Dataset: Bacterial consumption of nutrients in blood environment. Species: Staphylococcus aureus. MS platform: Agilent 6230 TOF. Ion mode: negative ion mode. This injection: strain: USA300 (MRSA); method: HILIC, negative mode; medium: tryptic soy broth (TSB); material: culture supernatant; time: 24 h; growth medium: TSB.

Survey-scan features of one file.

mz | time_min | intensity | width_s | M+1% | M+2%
213.123 | 5.15 | 4.3e4 | 4 | - | -
551.317 | 5.15 | 3.5e4 | 5 | - | -
437.274 | 5.15 | 3.2e4 | 8 | 27 | -
482.296 | 5.15 | 2.4e4 | 6 | - | -
304.149 | 5.15 | 1.9e4 | 6 | - | -
357.211 | 5.15 | 1.5e4 | 7 | - | -
400.214 | 5.15 | 1.1e4 | 6 | - | -
553.330 | 5.15 | 9.5e3 | 4 | - | -
628.263 | 5.17 | 3.5e4 | 3 | - | -
295.139 | 5.17 | 3.1e4 | 4 | - | -
244.129 | 5.17 | 2.5e4 | 5 | - | -
284.160 | 5.17 | 2.5e4 | 4 | - | -
596.269 | 5.17 | 1.9e4 | 4 | - | -
258.144 | 5.17 | 1.5e4 | 4 | - | -
274.140 | 5.17 | 1.0e4 | 4 | - | -
378.918 | 5.17 | 7.1e3 | 61 | - | -
1037.998 | 5.17 | 6.7e3 | 81 | - | -
304.002 | 5.18 | 4.4e4 | 5 | - | -
371.989 | 5.18 | 3.4e4 | 5 | - | -
439.977 | 5.18 | 3.0e4 | 5 | - | -
162.068 | 5.18 | 2.6e4 | 4 | - | -
507.964 | 5.18 | 2.4e4 | 5 | - | -
575.951 | 5.18 | 2.3e4 | 5 | - | -
200.016 | 5.18 | 1.4e4 | 5 | - | -
289.986 | 5.18 | 1.3e4 | 4 | - | -
357.974 | 5.18 | 1.1e4 | 5 | - | -
387.114 | 5.18 | 9.7e3 | 4 | - | -
425.961 | 5.18 | 9.2e3 | 5 | - | -
561.936 | 5.18 | 8.1e3 | 5 | - | -
493.948 | 5.18 | 7.9e3 | 4 | - | -
221.999 | 5.18 | 7.9e3 | 4 | - | -
268.004 | 5.18 | 7.6e3 | 6 | - | -
84.009 | 5.18 | 5.9e3 | 6 | - | -
643.938 | 5.20 | 2.8e4 | 5 | - | -
711.925 | 5.20 | 2.6e4 | 4 | - | -
779.913 | 5.20 | 2.0e4 | 4 | - | -
847.901 | 5.20 | 1.6e4 | 4 | - | -
915.887 | 5.20 | 1.3e4 | 4 | - | -
983.874 | 5.20 | 1.1e4 | 4 | - | -
629.923 | 5.20 | 8.9e3 | 4 | - | -
684.405 | 5.20 | 8.8e3 | 3 | - | -
697.911 | 5.20 | 8.1e3 | 5 | - | -
888.369 | 5.20 | 7.8e3 | 4 | - | -
956.358 | 5.20 | 7.7e3 | 4 | - | -
765.898 | 5.20 | 6.8e3 | 5 | - | -
1126.324 | 5.20 | 5.6e3 | 4 | - | -
1024.343 | 5.22 | 8.0e3 | 4 | - | -
1194.308 | 5.22 | 6.4e3 | 4 | - | -
1166.791 | 5.23 | 1.2e4 | 6 | 28 | -
895.346 | 5.23 | 8.4e3 | 6 | - | -
1065.817 | 5.23 | 8.2e3 | 23 | - | -
1167.292 | 5.23 | 7.0e3 | 5 | - | -
657.887 | 5.25 | 1.4e4 | 70 | 43 | -
759.368 | 5.25 | 8.5e3 | 47 | - | -
1133.804 | 5.25 | 7.5e3 | 24 | - | -
861.350 | 5.25 | 6.9e3 | 48 | - | -
593.216 | 5.25 | 6.2e3 | 4 | - | -
772.346 | 5.25 | 6.0e3 | 15 | - | -
623.394 | 5.25 | 5.7e3 | 49 | - | -
363.039 | 5.27 | 3.1e4 | 5 | - | -
431.026 | 5.27 | 1.8e4 | 5 | - | -
499.014 | 5.27 | 1.1e4 | 5 | - | -
1134.337 | 5.27 | 9.2e3 | 8 | - | -
525.230 | 5.27 | 9.1e3 | 5 | - | -
1100.343 | 5.27 | 8.9e3 | 8 | 28 | -
1168.331 | 5.27 | 8.5e3 | 8 | - | -
840.333 | 5.27 | 7.8e3 | 12 | 45 | -
567.002 | 5.27 | 7.4e3 | 4 | - | -
318.069 | 5.27 | 7.0e3 | 4 | - | -
930.874 | 5.27 | 5.6e3 | 5 | - | -
634.989 | 5.27 | 5.2e3 | 4 | - | -
930.376 | 5.28 | 1.2e4 | 7 | 23 | -
1066.855 | 5.28 | 5.8e3 | 9 | - | -
1168.841 | 5.28 | 5.3e3 | 8 | - | -
727.957 | 5.30 | 4.3e4 | 5 | 17 | -
116.071 | 5.30 | 4.2e4 | 6 | - | -
523.995 | 5.30 | 4.1e4 | 5 | - | -
795.944 | 5.30 | 3.2e4 | 5 | 21 | -
863.932 | 5.30 | 2.7e4 | 5 | 20 | -
255.131 | 5.30 | 2.4e4 | 4 | - | -
931.919 | 5.30 | 2.2e4 | 5 | 22 | -
1067.893 | 5.30 | 1.8e4 | 5 | 26 | -
999.907 | 5.30 | 1.8e4 | 5 | 21 | -
391.106 | 5.30 | 1.5e4 | 5 | - | -
1135.881 | 5.30 | 1.5e4 | 5 | 34 | -
828.395 | 5.30 | 1.5e4 | 7 | - | -
862.389 | 5.30 | 1.4e4 | 7 | - | -
794.401 | 5.30 | 1.4e4 | 7 | - | -
726.414 | 5.30 | 1.4e4 | 7 | - | -
760.407 | 5.30 | 1.4e4 | 7 | - | -
238.931 | 5.30 | 1.4e4 | 8 | - | -
459.094 | 5.30 | 1.3e4 | 5 | - | -
692.421 | 5.30 | 1.2e4 | 5 | - | -
896.383 | 5.30 | 1.2e4 | 7 | - | -
323.119 | 5.30 | 1.2e4 | 5 | - | -
964.371 | 5.30 | 1.1e4 | 9 | - | -
998.363 | 5.30 | 1.1e4 | 7 | 26 | -
527.081 | 5.30 | 1.1e4 | 5 | - | -
799.031 | 5.30 | 1.1e4 | 4 | - | -
731.045 | 5.30 | 1.1e4 | 4 | - | -
658.428 | 5.30 | 1.0e4 | 5 | - | -
1066.350 | 5.30 | 1.0e4 | 8 | - | -
663.057 | 5.30 | 1.0e4 | 4 | - | -
701.312 | 5.30 | 1.0e4 | 8 | 38 | -
935.005 | 5.30 | 8.5e3 | 4 | - | -
897.926 | 5.30 | 8.3e3 | 4 | - | -
1169.874 | 5.30 | 7.7e3 | 5 | - | -
1101.888 | 5.30 | 7.5e3 | 4 | - | -
829.937 | 5.30 | 7.0e3 | 5 | - | -
726.897 | 5.30 | 6.1e3 | 4 | - | -
862.884 | 5.30 | 6.1e3 | 4 | - | -
998.866 | 5.30 | 5.7e3 | 5 | - | -
496.101 | 5.30 | 5.7e3 | 8 | - | -
908.322 | 5.30 | 5.2e3 | 9 | 49 | -
1068.397 | 5.30 | 5.2e3 | 4 | 89 | -
633.324 | 5.32 | 1.7e4 | 8 | - | -
1032.358 | 5.32 | 1.1e4 | 7 | - | -
670.229 | 5.32 | 8.4e3 | 9 | 35 | -
428.113 | 5.32 | 7.7e3 | 10 | - | -
1134.844 | 5.32 | 6.9e3 | 5 | - | -
360.127 | 5.32 | 6.6e3 | 13 | - | -
512.272 | 5.32 | 6.0e3 | 8 | - | -
738.215 | 5.32 | 5.9e3 | 7 | 39 | -
1032.863 | 5.32 | 5.8e3 | 8 | - | -
210.087 | 5.33 | 9.2e3 | 9 | - | -
534.254 | 5.33 | 8.7e3 | 10 | - | -
602.242 | 5.33 | 6.9e3 | 10 | 42 | -
346.063 | 5.33 | 6.5e3 | 8 | - | -
224.066 | 5.33 | 5.4e3 | 4 | - | -
758.866 | 5.35 | 2.7e4 | 49 | - | -
929.336 | 5.35 | 7.1e3 | 40 | 129 | -
1064.809 | 5.37 | 3.2e4 | 19 | - | -
826.853 | 5.37 | 2.3e4 | 48 | 18 | -
962.828 | 5.37 | 2.2e4 | 16 | - | -
894.840 | 5.37 | 2.1e4 | 39 | - | -
1030.816 | 5.37 | 2.0e4 | 17 | 20 | -
963.330 | 5.37 | 7.7e3 | 18 | - | -
278.076 | 5.37 | 7.5e3 | 7 | - | -
827.356 | 5.37 | 7.2e3 | 47 | 58 | -
1065.309 | 5.37 | 6.9e3 | 17 | - | -
1133.296 | 5.37 | 6.8e3 | 16 | - | -
554.904 | 5.37 | 6.4e3 | 26 | - | -
1167.290 | 5.37 | 5.9e3 | 15 | - | -
1042.147 | 5.37 | 5.2e3 | 12 | - | -
690.878 | 5.38 | 2.6e4 | 51 | - | -
622.891 | 5.38 | 2.1e4 | 52 | 15 | -
1098.803 | 5.38 | 1.6e4 | 15 | 27 | -
1166.791 | 5.38 | 1.6e4 | 14 | 28 | -
793.862 | 5.38 | 1.2e4 | 58 | - | -
996.821 | 5.40 | 3.9e4 | 47 | 21 | -
1132.796 | 5.40 | 3.0e4 | 17 | - | -
725.375 | 5.40 | 7.8e3 | 46 | - | -
1031.318 | 5.40 | 6.5e3 | 18 | - | -
957.819 | 5.40 | 5.2e3 | 10 | 66 | -
685.142 | 5.42 | 8.9e3 | 12 | 29 | -
617.154 | 5.43 | 2.1e4 | 13 | 28 | 10
793.361 | 5.43 | 7.9e3 | 19 | - | -
691.380 | 5.43 | 7.6e3 | 52 | 51 | -
1099.305 | 5.43 | 6.4e3 | 16 | 70 | -
855.838 | 5.43 | 5.5e3 | 13 | - | -
657.386 | 5.45 | 8.3e3 | 51 | - | -
1059.799 | 5.45 | 5.5e3 | 7 | - | -
1087.471 | 5.45 | 5.4e3 | 12 | - | -
997.323 | 5.47 | 7.2e3 | 26 | - | -
244.129 | 5.50 | 1.3e4 | 14 | - | -
380.107 | 5.53 | 8.1e3 | 17 | - | -
821.859 | 5.53 | 5.6e3 | 12 | - | -
448.092 | 5.53 | 5.5e3 | 14 | - | -
312.119 | 5.55 | 1.1e4 | 11 | - | -
753.874 | 5.57 | 5.4e3 | 9 | - | -
1053.879 | 5.58 | 8.3e3 | 12 | - | -
253.079 | 5.58 | 6.0e3 | 11 | - | -
1161.820 | 5.58 | 5.9e3 | 8 | - | -
957.363 | 5.60 | 1.0e4 | 13 | - | -
821.389 | 5.60 | 9.4e3 | 13 | - | -
1127.332 | 5.60 | 7.8e3 | 15 | - | -
146.081 | 5.60 | 6.1e3 | 10 | - | -
781.929 | 5.62 | 1.3e4 | 11 | - | -
577.968 | 5.62 | 1.1e4 | 11 | - | -
985.893 | 5.62 | 1.0e4 | 11 | - | -
889.376 | 5.62 | 1.0e4 | 12 | - | -
923.370 | 5.62 | 1.0e4 | 14 | 32 | -
685.413 | 5.62 | 1.0e4 | 12 | - | -
787.395 | 5.62 | 9.3e3 | 13 | - | -
148.060 | 5.62 | 8.8e3 | 11 | - | -
515.179 | 5.62 | 6.9e3 | 12 | - | -
651.420 | 5.62 | 6.7e3 | 10 | - | -
306.017 | 5.63 | 2.2e4 | 12 | - | -
374.005 | 5.63 | 1.7e4 | 11 | - | -
713.942 | 5.63 | 1.5e4 | 11 | - | -
441.993 | 5.63 | 1.4e4 | 10 | 21 | -
849.917 | 5.63 | 1.3e4 | 11 | 34 | -
645.955 | 5.63 | 1.1e4 | 12 | - | -
917.905 | 5.63 | 1.0e4 | 11 | - | -
753.401 | 5.63 | 9.5e3 | 13 | - | -
363.075 | 5.63 | 9.4e3 | 8 | - | -
1121.867 | 5.63 | 9.2e3 | 11 | - | -
719.407 | 5.63 | 8.9e3 | 12 | - | -
295.088 | 5.63 | 8.8e3 | 8 | - | -
1059.345 | 5.63 | 8.3e3 | 15 | 33 | -
